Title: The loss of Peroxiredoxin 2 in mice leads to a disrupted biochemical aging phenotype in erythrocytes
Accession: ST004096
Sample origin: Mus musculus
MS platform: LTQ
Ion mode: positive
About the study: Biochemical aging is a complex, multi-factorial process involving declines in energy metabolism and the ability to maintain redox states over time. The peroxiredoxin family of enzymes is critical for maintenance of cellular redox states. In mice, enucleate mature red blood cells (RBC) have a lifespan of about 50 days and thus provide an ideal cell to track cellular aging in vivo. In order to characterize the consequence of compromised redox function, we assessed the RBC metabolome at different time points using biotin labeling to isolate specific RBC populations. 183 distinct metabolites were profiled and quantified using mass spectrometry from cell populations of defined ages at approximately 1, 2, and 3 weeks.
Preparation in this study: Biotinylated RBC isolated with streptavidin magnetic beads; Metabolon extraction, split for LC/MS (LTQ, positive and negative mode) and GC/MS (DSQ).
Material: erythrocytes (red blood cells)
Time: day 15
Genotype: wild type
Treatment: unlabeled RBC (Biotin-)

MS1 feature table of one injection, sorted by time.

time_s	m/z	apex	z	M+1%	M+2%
325	534.3	5.5e4	-	-	-
325	772.4	5.4e4	1	44	-
325	488.2	5.3e4	-	-	-
325	316.2	5.1e4	-	-	-
325	468.2	4.6e4	-	-	-
325	180.1	4.5e4	-	-	-
325	489.3	3.7e4	-	-	-
325	351.3	3.1e4	-	-	-
325	539.4	2.7e4	-	-	-
325	514.2	2.0e4	-	-	-
325	178.2	1.9e4	-	-	-
325	847.4	1.5e4	-	-	-
326	445.3	6.0e4	-	-	-
326	568.4	5.8e4	1	42	-
326	844.8	2.5e4	-	-	-
326	905.1	2.3e4	-	-	-
326	644.7	1.8e4	-	-	-
326	668.5	1.4e4	-	-	-
326	674.3	1.3e4	-	-	-
326	328.2	5.3e4	-	-	-
326	285.2	4.6e4	-	-	-
326	536.0	2.7e4	-	-	-
326	740.4	2.4e4	-	-	-
326	586.2	1.9e4	-	-	-
326	565.7	1.9e4	-	-	-
326	601.6	1.6e4	-	-	-
326	875.5	1.5e4	-	-	-
326	613.3	1.4e4	-	-	-
326	881.2	1.3e4	-	-	-
326	460.3	5.4e4	-	-	-
326	449.4	4.7e4	-	-	-
326	512.3	2.5e4	-	-	-
326	494.4	2.4e4	-	-	-
326	703.3	1.9e4	-	-	-
326	513.3	1.9e4	-	-	-
326	903.6	1.6e4	-	-	-
327	363.0	5.3e4	-	-	-
327	813.4	5.2e4	-	-	-
327	263.3	4.8e4	-	-	-
327	776.7	3.5e4	1	67	-
327	822.0	2.7e4	-	-	-
327	859.6	2.0e4	-	-	-
327	787.4	1.6e4	-	-	-
327	872.5	1.5e4	-	-	-
327	855.6	1.4e4	-	-	-
327	409.2	5.0e4	-	-	-
327	622.2	4.3e4	-	-	-
327	301.1	4.1e4	-	-	-
327	854.2	3.6e4	-	-	-
327	343.2	3.6e4	-	-	-
327	485.3	3.5e4	-	-	-
327	754.4	3.4e4	-	-	-
327	778.6	3.0e4	1	58	-
327	725.5	2.8e4	-	-	-
327	224.2	2.8e4	-	-	-
327	462.2	2.2e4	-	-	-
327	630.3	2.0e4	-	-	-
327	457.5	5.7e4	-	-	-
327	727.4	5.3e4	1	39	-
327	654.0	4.8e4	-	-	-
327	379.1	4.4e4	-	-	-
327	486.3	4.3e4	-	-	-
327	554.4	3.6e4	-	-	-
327	771.5	3.3e4	-	-	-
327	683.4	3.2e4	-	-	-
327	723.8	3.2e4	-	-	-
327	748.5	2.7e4	-	-	-
327	637.4	2.7e4	1	53	-
327	555.3	2.3e4	-	-	-
327	710.7	1.9e4	-	-	-
327	870.7	1.9e4	-	-	-
327	807.3	1.5e4	-	-	-
327	808.4	1.3e4	-	-	-
327	492.4	1.2e4	-	-	-
328	407.4	5.9e4	-	-	-
328	424.1	5.8e4	-	-	-
328	778.2	4.2e4	-	-	-
328	408.4	4.1e4	-	-	-
328	327.3	4.0e4	-	-	-
328	283.3	3.9e4	-	-	-
328	511.9	3.8e4	-	-	-
328	623.0	3.0e4	-	-	-
328	825.6	2.9e4	1	82	-
328	640.6	2.4e4	-	-	-
328	724.3	2.4e4	-	-	-
328	712.5	2.3e4	-	-	-
328	789.5	2.1e4	-	-	-
328	840.5	2.1e4	-	-	-
328	588.3	1.9e4	-	-	-
328	192.2	1.7e4	-	-	-
328	695.6	1.7e4	-	-	-
328	863.8	1.6e4	-	-	-
328	803.4	1.5e4	-	-	-
328	236.2	1.2e4	-	-	-
328	326.3	4.7e4	-	-	-
328	499.5	2.5e4	-	-	-
328	719.5	2.5e4	-	-	-
328	846.4	2.4e4	-	-	-
328	763.6	2.0e4	-	-	-
328	579.2	1.8e4	-	-	-
328	583.3	1.6e4	-	-	-
328	296.3	1.5e4	-	-	-
328	890.4	1.1e4	-	-	-
329	365.2	5.1e4	-	-	-
329	369.4	4.0e4	-	-	-
329	511.4	3.5e4	-	-	-
329	337.8	3.5e4	-	-	-
329	517.4	2.0e4	-	-	-
329	701.5	1.8e4	-	-	-
329	716.6	1.7e4	-	-	-
329	624.4	1.7e4	-	-	-
329	587.3	1.5e4	-	-	-
329	584.2	1.4e4	-	-	-
329	149.1	1.0e4	-	-	-
329	453.3	4.8e4	-	-	-
329	484.2	4.5e4	-	-	-
329	310.2	3.3e4	-	-	-
329	741.4	3.2e4	-	-	-
329	839.5	3.2e4	-	-	-
329	646.4	3.1e4	-	-	-
329	379.3	3.1e4	-	-	-
329	682.1	3.0e4	-	-	-
329	364.2	2.9e4	-	-	-
329	718.6	2.7e4	-	-	-
329	578.5	2.7e4	-	-	-
329	510.3	2.5e4	-	-	-
329	645.5	2.4e4	-	-	-
329	739.5	2.2e4	-	-	-
329	904.0	1.8e4	-	-	-
329	576.3	1.5e4	-	-	-
329	163.1	1.3e4	-	-	-
329	851.3	5.5e4	1	61	-
329	790.3	4.1e4	-	-	-
329	628.7	3.2e4	-	-	-
329	483.2	2.7e4	-	-	-
329	799.6	1.9e4	-	-	-
329	104.2	1.8e4	-	-	-
329	745.1	1.8e4	-	-	-
329	904.3	1.8e4	-	-	-
329	732.8	1.7e4	-	-	-
329	861.5	1.5e4	-	-	-
329	537.2	1.5e4	-	-	-
329	820.0	1.3e4	-	-	-
330	161.0	6.0e4	-	-	-
330	850.4	5.5e4	-	-	-
330	500.2	4.7e4	-	-	-
330	672.7	3.1e4	1	54	-
330	570.2	2.7e4	-	-	-
330	818.6	2.4e4	-	-	-
330	738.5	2.1e4	-	-	-
330	393.2	1.9e4	-	-	-
330	802.6	1.8e4	-	-	-
330	797.7	1.8e4	-	-	-
330	780.3	1.8e4	-	-	-
330	708.1	1.7e4	-	-	-
330	670.6	1.3e4	-	-	-
330	747.5	5.6e4	-	-	-
330	794.5	5.4e4	1	58	-
330	838.6	5.4e4	-	-	-
330	320.1	5.0e4	-	-	-
330	648.4	3.4e4	-	-	-
330	745.6	2.9e4	-	-	-
330	822.5	2.9e4	-	-	-
330	467.3	2.9e4	-	-	-
330	744.4	2.8e4	-	-	-
330	692.2	2.8e4	-	-	-
330	828.0	2.5e4	-	-	-
330	608.4	2.2e4	-	-	-
330	858.7	2.1e4	-	-	-
330	652.2	2.1e4	-	-	-
330	607.5	2.1e4	-	-	-
330	694.3	2.1e4	-	-	-
330	487.3	2.0e4	-	-	-
330	698.0	1.8e4	-	-	-
330	133.1	1.7e4	-	-	-
330	373.2	1.6e4	-	-	-
330	606.4	1.5e4	-	-	-
330	882.3	1.4e4	-	-	-
330	614.3	1.2e4	-	-	-
330	749.6	2.3e4	-	-	-
330	184.1	2.3e4	-	-	-
330	609.5	2.3e4	-	-	-
330	726.3	2.1e4	-	-	-
330	751.5	1.9e4	-	-	-
330	644.4	1.5e4	-	-	-
330	250.3	1.4e4	-	-	-
330	446.3	1.4e4	-	-	-
330	616.4	1.3e4	-	-	-
330	698.6	1.3e4	-	-	-
331	516.3	3.5e4	-	-	-
331	560.3	2.9e4	1	58	-
331	991.3	2.0e4	-	-	-
331	842.7	1.8e4	-	-	-
331	540.2	9.6e3	-	-	-
331	476.4	4.3e4	-	-	-
331	404.0	3.5e4	-	-	-
331	412.5	3.2e4	-	-	-
331	807.7	2.0e4	-	-	-
331	862.3	2.0e4	-	-	-
331	227.3	1.7e4	-	-	-
331	844.5	1.6e4	1	70	-
331	241.2	1.4e4	-	-	-
331	674.3	1.1e4	-	-	-
332	842.5	3.9e4	-	-	-
332	636.5	3.5e4	1	49	-
332	791.3	2.4e4	-	-	-
332	864.3	2.1e4	-	-	-
332	235.2	1.3e4	-	-	-
332	688.5	1.3e4	-	-	-
332	716.2	1.2e4	-	-	-
332	525.5	1.2e4	-	-	-
332	214.2	1.1e4	-	-	-
332	170.1	9.5e3	-	-	-
332	702.2	8.6e3	-	-	-
332	685.5	3.2e4	1	53	29
332	721.6	2.3e4	-	-	-
332	574.3	2.2e4	-	-	-
332	802.3	2.0e4	-	-	-
332	798.3	1.8e4	-	-	-
332	264.3	1.5e4	-	-	-
332	237.3	1.2e4	-	-	-
332	902.4	1.1e4	-	-	-
332	374.3	1.0e4	-	-	-
332	880.2	7.6e3	-	-	-
332	337.1	4.9e4	-	-	-
332	333.2	4.3e4	-	-	-
332	594.4	3.4e4	-	-	-
332	600.3	2.3e4	-	-	-
332	690.5	1.4e4	-	-	-
332	211.2	1.3e4	-	-	-
332	622.6	1.2e4	-	-	-
332	254.3	1.2e4	-	-	-
333	834.6	5.6e4	1	75	-
333	335.1	4.3e4	-	-	-
333	517.5	4.3e4	-	-	-
333	772.4	3.4e4	1	56	-
333	366.2	2.8e4	-	-	-
333	612.3	1.5e4	-	-	-
333	805.6	1.5e4	-	-	-
333	872.5	1.2e4	-	-	-
333	487.5	1.1e4	-	-	-
333	588.3	8.7e3	-	-	-
333	243.3	4.3e4	-	-	-
333	828.5	3.8e4	-	-	-
333	728.5	2.8e4	-	-	-
333	473.3	2.7e4	1	41	-
333	562.5	1.8e4	-	-	-
333	488.4	1.3e4	-	-	-
333	627.6	1.2e4	-	-	-
333	281.1	1.1e4	-	-	-
333	777.7	1.0e4	-	-	-
334	340.2	6.0e4	-	-	-
334	336.2	4.4e4	-	-	-
334	424.3	2.9e4	-	-	-
334	578.3	1.2e4	-	-	-
334	292.2	4.6e4	-	-	-
334	745.9	3.4e4	-	-	-
334	155.1	1.2e4	-	-	-
334	667.7	1.0e4	-	-	-
334	668.6	7.6e3	-	-	-
334	657.1	6.7e3	-	-	-
334	638.3	1.1e4	-	-	-
334	781.3	8.4e3	-	-	-
334	691.6	8.3e3	-	-	-
334	508.3	7.7e3	-	-	-
335	346.2	3.6e4	-	-	-
335	506.2	2.6e4	-	-	-
335	481.4	2.1e4	-	-	-
335	668.1	1.0e4	-	-	-
335	270.4	4.0e4	-	-	-
335	694.4	3.6e4	1	34	-
335	336.6	2.5e4	-	-	-
335	730.4	1.8e4	-	-	-
335	188.2	1.2e4	-	-	-
336	697.1	1.5e4	-	-	-
336	650.4	4.0e4	-	-	-
336	694.8	3.9e4	-	-	-
336	556.2	2.9e4	1	39	-
336	337.3	1.3e4	-	-	-
336	686.0	1.0e4	-	-	-
336	682.3	8.3e3	-	-	-
336	746.4	2.5e4	-	-	-
336	341.8	9.1e3	-	-	-
336	748.2	9.0e3	-	-	-
336	863.5	7.9e3	-	-	-
336	842.5	6.5e3	-	-	-
337	793.3	4.7e4	-	-	-
337	778.1	1.5e4	-	-	-
337	335.3	1.5e4	-	-	-
337	826.3	1.3e4	1	44	-
337	248.1	9.1e3	-	-	-
337	403.5	2.6e4	-	-	-
337	692.3	2.0e4	1	59	-
337	702.1	1.3e4	-	-	-
337	163.2	1.1e4	-	-	-
337	699.9	1.0e4	-	-	-
337	710.9	8.7e3	-	-	-
337	865.2	7.0e3	-	-	-
338	404.0	4.0e4	-	-	-
338	570.4	1.8e4	1	41	-
338	265.3	1.0e4	-	-	-
338	127.2	8.3e3	-	-	-
338	249.3	7.6e3	-	-	-
338	891.2	4.3e4	-	-	-
338	892.4	3.9e4	1	70	-
338	724.4	3.5e4	-	-	-
338	715.7	1.5e4	-	-	-
338	526.4	1.4e4	-	-	-
338	879.4	9.9e3	-	-	-
338	870.5	9.7e3	-	-	-
338	478.1	3.2e4	-	-	-
338	470.3	2.2e4	-	-	-
338	541.3	2.1e4	-	-	-
338	487.4	1.6e4	-	-	-
338	366.7	1.5e4	-	-	-
338	885.9	1.5e4	-	-	-
338	871.6	1.4e4	-	-	-
338	876.5	1.3e4	1	59	-
338	261.3	1.2e4	-	-	-
338	903.2	1.1e4	-	-	-
338	148.2	1.1e4	-	-	-
339	438.5	4.0e4	-	-	-
339	531.6	3.8e4	-	-	-
339	539.5	3.6e4	-	-	-
339	708.5	3.3e4	-	-	-
339	528.3	2.3e4	-	-	-
339	467.5	2.2e4	-	-	-
339	809.6	2.0e4	-	-	-
339	405.2	1.8e4	-	-	-
339	468.3	1.4e4	-	-	-
339	610.3	1.4e4	-	-	-
339	510.4	1.3e4	-	-	-
339	262.2	1.1e4	-	-	-
339	598.6	1.1e4	-	-	-
339	658.4	9.9e3	-	-	-
339	263.6	9.0e3	-	-	-
339	390.6	5.7e4	-	-	-
339	426.2	3.8e4	-	-	-
339	403.6	2.7e4	-	-	-
339	449.8	2.5e4	-	-	-
339	349.4	2.3e4	-	-	-
339	831.2	2.3e4	-	-	-
339	443.4	2.2e4	-	-	-
339	512.1	2.0e4	-	-	-
339	351.3	1.8e4	-	-	-
339	273.2	1.8e4	-	-	-
339	437.3	1.7e4	-	-	-
339	507.2	1.7e4	-	-	-
339	244.2	1.5e4	-	-	-
339	649.4	1.2e4	-	-	-
339	857.5	1.1e4	-	-	-
339	430.3	9.9e3	-	-	-
339	334.4	9.1e3	-	-	-
339	554.3	8.1e3	-	-	-
339	363.2	2.7e4	-	-	-
339	327.2	2.7e4	-	-	-
339	800.5	2.6e4	1	37	-
339	217.2	2.6e4	-	-	-
339	385.3	2.4e4	-	-	-
339	826.7	2.1e4	-	-	-
339	433.4	1.7e4	-	-	-
339	743.5	1.7e4	-	-	-
339	501.2	1.6e4	-	-	-
339	533.3	1.5e4	-	-	-
339	347.3	1.5e4	-	-	-
339	444.2	1.5e4	-	-	-
339	446.2	1.5e4	-	-	-
339	425.3	1.4e4	-	-	-
339	513.1	1.4e4	-	-	-
339	823.6	1.4e4	-	-	-
339	314.3	1.4e4	-	-	-
339	432.5	1.3e4	-	-	-
339	673.3	1.3e4	-	-	-
339	524.2	1.3e4	-	-	-
339	479.2	1.3e4	-	-	-
339	215.2	1.3e4	-	-	-
339	311.3	1.2e4	-	-	-
339	231.2	1.2e4	-	-	-
339	700.3	1.2e4	-	-	-
339	906.7	1.2e4	-	-	-
339	851.4	1.2e4	-	-	-
339	714.5	1.0e4	-	-	-
339	580.1	9.7e3	-	-	-
339	905.1	9.2e3	-	-	-
339	247.2	8.4e3	-	-	-
339	632.4	8.3e3	-	-	-
339	143.2	8.3e3	-	-	-
339	874.8	8.0e3	-	-	-
339	875.4	7.8e3	-	-	-
339	880.3	7.6e3	-	-	-
340	392.1	4.4e4	-	-	-
340	307.1	4.4e4	-	-	-
340	329.4	4.2e4	-	-	-
340	818.5	4.2e4	1	58	-
340	744.2	3.0e4	-	-	-
340	337.2	2.9e4	-	-	-
340	490.0	2.8e4	1	46	-
340	350.2	2.8e4	-	-	-
340	805.9	2.3e4	-	-	-
340	197.0	2.3e4	-	-	-
